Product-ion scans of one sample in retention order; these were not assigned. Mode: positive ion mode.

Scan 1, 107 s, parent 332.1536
105.034[324]
106.036[47]
149.059[999]
150.065[111]

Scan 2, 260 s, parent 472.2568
133.087[48]
144.075[41]
177.108[33]
191.146[42]
284.137[36]
469.251[191]
469.750[70]
470.249[47]
472.256[999]

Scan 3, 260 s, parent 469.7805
133.085[999]
173.130[663]
177.110[721]

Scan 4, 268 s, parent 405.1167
105.033[55]
163.039[59]
177.019[261]
201.005[58]
219.015[62]
237.029[223]
271.040[135]
319.113[98]
353.092[57]
361.123[311]
405.115[999]

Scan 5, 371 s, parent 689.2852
622.029[89]
658.258[130]
659.264[110]
672.273[50]
674.255[80]
689.282[999]

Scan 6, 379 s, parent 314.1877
105.034[346]
106.039[55]
107.089[43]
149.060[999]
150.062[85]
224.149[178]
233.155[61]
249.154[42]

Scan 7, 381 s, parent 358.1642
98.975[116]
131.001[359]
147.032[233]
149.012[353]
156.037[999]
158.995[169]
167.022[259]
177.005[241]
189.007[145]
191.025[139]
203.023[149]
228.058[172]
237.061[186]
277.137[192]
311.064[230]
317.178[174]
335.191[204]
358.165[255]

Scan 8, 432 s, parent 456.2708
98.984[60]
121.066[82]
121.100[28]
133.089[37]
147.082[39]
149.059[32]
155.010[45]
161.132[37]
207.060[28]
277.092[33]
335.252[53]
363.180[34]
431.249[37]
453.261[342]
453.764[210]
454.262[73]
456.270[999]

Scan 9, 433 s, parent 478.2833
121.065[56]
133.086[36]
165.091[34]
233.189[75]
407.210[35]
475.236[50]
475.277[195]
475.777[190]
478.281[999]

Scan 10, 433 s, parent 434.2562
121.066[106]
196.083[54]
293.140[54]
321.122[54]
409.736[56]
431.247[546]
431.747[405]
432.254[144]
432.750[92]
434.257[999]

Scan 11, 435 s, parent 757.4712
133.086[7]
757.470[999]

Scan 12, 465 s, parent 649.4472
337.104[274]
338.113[51]
649.449[999]

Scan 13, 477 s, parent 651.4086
81.036[60]
109.101[81]
155.107[74]
173.117[88]
229.144[293]
230.150[79]
259.208[60]
335.257[196]
337.105[999]
338.105[247]
369.243[113]
387.253[106]
461.286[80]
479.301[72]
597.375[79]
633.404[249]
634.404[137]
651.417[72]

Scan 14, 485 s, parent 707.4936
337.106[19]
707.493[999]

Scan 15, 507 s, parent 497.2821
441.219[89]
494.568[69]
497.285[999]

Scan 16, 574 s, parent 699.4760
117.092[61]
337.103[70]
447.295[66]
573.482[66]
575.505[76]
576.499[52]
699.477[999]

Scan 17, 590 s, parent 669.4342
573.493[46]
575.498[49]
646.419[52]
646.931[41]
667.402[164]
669.431[999]

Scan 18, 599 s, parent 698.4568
87.044[40]
200.121[42]
337.103[41]
384.321[50]
533.324[43]
573.489[159]
575.508[121]
576.504[53]
597.502[52]
665.597[45]
675.450[102]
675.948[47]
676.448[42]
695.435[45]
698.454[999]

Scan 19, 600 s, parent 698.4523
87.047[31]
109.101[32]
121.100[28]
337.110[46]
573.481[49]
574.494[37]
575.505[114]
576.507[28]
597.484[37]
599.500[46]
675.451[54]
675.951[48]
676.437[30]
698.450[999]

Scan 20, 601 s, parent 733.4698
137.059[253]
158.818[57]
175.113[53]
175.139[56]
184.076[60]
249.186[111]
250.188[54]
277.180[682]
278.181[118]
295.188[71]
313.273[98]
589.444[999]
590.451[319]
591.456[93]
595.475[64]
604.542[93]
605.547[83]
607.459[69]

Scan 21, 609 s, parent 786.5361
184.073[943]
185.076[64]
599.509[76]
657.585[77]
658.590[43]
679.463[45]
784.584[120]
786.541[999]

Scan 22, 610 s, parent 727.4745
148.998[35]
183.042[40]
263.238[123]
337.274[153]
475.295[38]
591.367[32]
598.491[69]
599.505[659]
600.506[264]
601.513[99]
602.522[32]
603.538[90]
604.553[39]
704.467[71]
704.971[59]
725.426[27]
727.472[999]

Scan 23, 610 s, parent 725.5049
87.045[88]
109.103[59]
148.996[137]
175.148[70]
183.042[127]
245.227[59]
263.237[71]
337.105[57]
337.276[137]
596.477[221]
597.481[191]
598.497[69]
599.506[999]
600.510[323]
601.511[193]
603.530[79]
704.963[60]
723.490[80]

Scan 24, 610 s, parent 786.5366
184.074[842]
335.257[49]
505.343[36]
599.503[47]
611.436[44]
621.423[35]
657.588[58]
658.579[36]
784.585[73]
786.539[999]

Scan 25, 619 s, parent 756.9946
148.996[33]
184.074[785]
203.127[35]
337.104[34]
475.284[36]
533.332[38]
534.326[33]
631.571[126]
733.492[72]
755.457[104]
756.995[999]

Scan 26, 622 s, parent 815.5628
140.068[22]
186.123[30]
337.107[121]
338.112[45]
389.246[41]
447.299[30]
563.377[36]
621.419[32]
686.611[23]
737.509[25]
813.635[27]
815.559[999]

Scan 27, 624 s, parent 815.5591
117.091[35]
184.072[34]
186.125[47]
337.106[37]
389.254[38]
447.293[24]
505.335[23]
563.374[47]
621.415[28]
631.559[21]
679.458[22]
737.501[25]
795.545[28]
815.559[999]

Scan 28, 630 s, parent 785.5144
87.045[24]
184.074[279]
200.122[24]
203.130[24]
337.111[29]
339.152[23]
417.247[26]
475.283[35]
533.331[32]
591.373[37]
599.503[65]
600.505[30]
649.406[25]
657.589[64]
658.589[33]
762.515[31]
763.012[24]
785.514[999]

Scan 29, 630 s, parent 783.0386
148.997[76]
157.124[102]
184.042[69]
184.073[999]
277.183[92]
337.104[68]
337.165[101]
417.242[68]
475.289[115]
533.320[100]
591.372[107]
599.500[203]
657.588[196]
658.576[113]
707.454[85]
763.015[77]
779.560[89]
780.554[116]

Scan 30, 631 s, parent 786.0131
183.042[34]
184.073[566]
277.179[28]
337.106[47]
337.270[34]
417.245[34]
475.288[31]
591.367[61]
599.503[127]
600.513[64]
611.434[43]
657.569[63]
658.581[49]
659.591[52]
762.517[52]
763.013[39]
765.500[31]
786.016[999]

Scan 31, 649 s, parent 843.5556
87.045[29]
157.123[23]
184.072[22]
200.123[37]
337.102[41]
359.200[23]
417.251[33]
475.292[27]
476.288[24]
533.336[48]
591.368[39]
649.414[36]
707.452[34]
708.459[20]
765.508[26]
820.567[42]
821.060[33]
843.556[999]

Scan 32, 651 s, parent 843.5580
184.074[46]
337.103[79]
341.191[24]
359.204[22]
417.249[31]
475.282[41]
533.329[30]
591.371[55]
592.395[32]
707.463[27]
708.456[24]
765.488[27]
821.058[27]
823.541[33]
841.095[23]
843.555[999]

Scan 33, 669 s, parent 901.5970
99.083[34]
117.093[30]
200.122[29]
203.130[25]
359.204[26]
417.249[45]
418.247[27]
475.290[52]
533.324[49]
591.367[41]
649.419[46]
707.450[53]
708.464[33]
881.584[23]
882.590[22]
899.102[38]
899.610[34]
901.599[999]

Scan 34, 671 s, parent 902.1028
157.119[19]
200.121[22]
417.247[40]
475.290[42]
533.330[53]
591.373[35]
649.410[50]
707.449[32]
708.471[20]
765.494[31]
815.035[21]
899.609[36]
902.099[999]

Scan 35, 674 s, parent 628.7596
337.105[64]
389.253[43]
429.289[62]
447.287[61]
467.306[49]
621.421[50]
625.312[63]
628.756[999]

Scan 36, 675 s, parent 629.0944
337.112[49]
467.807[52]
629.092[999]

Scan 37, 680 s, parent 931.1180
117.089[26]
200.122[19]
261.162[18]
319.208[18]
475.285[39]
533.331[34]
591.356[22]
649.411[31]
707.453[31]
708.468[26]
765.498[42]
767.503[19]
823.542[38]
881.558[24]
928.138[26]
928.642[31]
929.142[21]
931.119[999]

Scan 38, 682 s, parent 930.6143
157.124[26]
200.124[47]
203.130[35]
475.296[33]
533.330[52]
591.371[39]
649.420[61]
707.449[35]
708.446[23]
765.495[41]
766.492[25]
823.519[20]
881.574[37]
882.596[23]
928.133[32]
928.641[37]
930.618[999]

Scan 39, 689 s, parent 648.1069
337.104[606]
338.109[56]
389.257[29]
409.267[54]
417.248[29]
447.301[39]
563.377[42]
648.104[999]

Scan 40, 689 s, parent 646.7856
337.106[999]
389.254[170]
409.262[129]
417.248[88]
438.787[108]
481.302[96]
505.334[117]

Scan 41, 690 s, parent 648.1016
175.134[23]
337.105[527]
338.106[77]
380.248[30]
409.765[34]
417.240[22]
447.297[27]
475.293[33]
505.330[29]
648.102[999]

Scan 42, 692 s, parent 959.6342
87.046[38]
99.083[56]
157.121[58]
175.131[50]
200.120[57]
475.286[52]
533.330[78]
649.417[39]
707.461[54]
765.494[62]
766.497[43]
823.544[59]
957.152[39]
959.640[999]

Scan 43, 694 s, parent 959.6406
87.044[39]
200.123[67]
215.150[36]
229.130[38]
591.370[47]
649.408[31]
707.447[42]
957.163[40]
957.667[42]
959.642[999]

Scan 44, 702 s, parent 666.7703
87.044[58]
651.432[65]
651.773[73]
664.440[76]
666.770[999]

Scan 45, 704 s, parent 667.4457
200.120[21]
389.245[24]
417.242[29]
423.261[26]
447.302[26]
475.285[26]
496.330[24]
533.336[23]
649.417[24]
651.450[34]
651.764[55]
665.534[24]
667.446[999]

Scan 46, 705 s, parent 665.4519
52.947[297]
136.061[999]
365.226[382]
389.254[464]
394.242[336]
423.269[394]
452.289[304]
481.306[472]
621.418[328]
651.432[550]
651.765[605]
652.104[812]
663.459[527]
663.502[300]

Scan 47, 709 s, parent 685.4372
667.438[16]
685.438[999]

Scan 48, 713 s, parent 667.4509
439.189[35]
440.203[34]
495.278[42]
496.271[116]
552.328[103]
608.390[55]
667.450[999]

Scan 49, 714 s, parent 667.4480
337.113[75]
495.268[85]
551.330[66]
667.448[999]

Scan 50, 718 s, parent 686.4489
313.201[33]
337.110[30]
496.335[27]
533.331[31]
559.515[51]
568.369[31]
649.418[33]
670.782[43]
671.118[57]
671.457[43]
686.455[999]

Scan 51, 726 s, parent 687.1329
337.106[28]
380.246[44]
409.272[49]
447.295[31]
467.308[55]
475.291[26]
591.378[26]
671.468[28]
685.432[206]
687.136[999]

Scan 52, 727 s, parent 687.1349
87.044[32]
389.246[32]
438.284[38]
438.788[31]
447.292[49]
467.311[32]
496.321[36]
525.349[33]
685.439[213]
687.135[999]

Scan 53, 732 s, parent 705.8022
365.136[108]
417.243[49]
452.283[42]
452.785[49]
649.409[46]
690.132[74]
690.469[42]
690.802[65]
703.479[42]
705.799[999]

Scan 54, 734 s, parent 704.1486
365.135[953]
365.225[566]
452.292[489]
475.290[500]
533.330[581]
649.421[459]
690.141[999]
690.473[658]
690.797[622]
691.146[392]

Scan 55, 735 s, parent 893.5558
539.243[999]
540.245[309]
541.251[79]
583.240[54]
614.250[49]
615.259[267]
616.263[108]
893.556[408]

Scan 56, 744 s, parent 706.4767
365.138[153]
366.134[57]
409.266[42]
438.294[73]
563.371[43]
706.484[999]

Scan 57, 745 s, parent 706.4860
226.954[45]
337.106[54]
365.142[149]
366.144[54]
467.281[43]
505.340[40]
703.630[44]
706.484[999]

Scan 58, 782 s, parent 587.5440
587.378[18]
587.439[17]
587.547[999]

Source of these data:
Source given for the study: food metagenome
Mass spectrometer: maXis
This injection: setting: solid material, frozen; material: Basil_raw; extract: ethanol-water (19:1); method: C18 reverse phase UHPLC, ESI positive, Bruker maXis impact HD; food category: food_source_plant
Title: GFOP - Food - Beverage - Data set 1
MassIVE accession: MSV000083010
